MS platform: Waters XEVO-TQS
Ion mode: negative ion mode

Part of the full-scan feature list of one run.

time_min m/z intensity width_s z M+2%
0.27 212.902 5.4e6 10 - -
0.31 194.459 5.4e6 10 - -
0.34 195.228 7.2e6 12 - -
0.37 173.391 4.7e6 16 - -
0.41 58.627 1.6e7 12 - -
0.41 117.035 6.4e6 14 - -
0.41 155.267 5.6e6 14 - -
0.44 58.819 2.4e7 12 - -
0.44 58.755 2.4e7 10 - -
0.44 58.883 2.3e7 14 - -
0.44 58.691 2.1e7 12 - -
0.44 154.755 7.4e6 18 - -
0.44 154.563 5.1e6 24 - -
0.48 58.947 2.5e7 14 - -
0.48 59.075 2.4e7 14 - -
0.48 59.011 2.3e7 14 - -
0.48 59.139 1.9e7 14 - -
0.48 58.563 1.4e7 14 - -
0.48 59.267 1.4e7 14 - -
0.48 173.070 1.2e7 12 - -
0.48 173.006 1.1e7 16 - -
0.48 172.942 1.0e7 14 - -
0.48 173.134 8.1e6 16 - -
0.48 59.331 7.7e6 16 - -
0.48 58.434 6.5e6 14 - -
0.48 233.137 5.1e6 18 - -
0.51 58.499 1.4e7 14 - -
0.51 173.198 1.0e7 16 - -
0.51 173.326 8.1e6 16 - -
0.51 163.016 5.0e6 8 - -
0.75 59.331 1.6e7 12 - -
0.75 154.947 7.7e6 16 - -
0.75 154.819 6.1e6 22 - -
0.75 59.395 5.7e6 12 - -
0.75 58.434 5.6e6 16 - -
0.75 162.632 5.2e6 10 - -
0.75 162.568 4.8e6 10 - -
0.78 58.755 2.2e7 14 - -
0.78 172.814 1.0e7 45 - -
0.78 118.892 5.4e6 24 - -
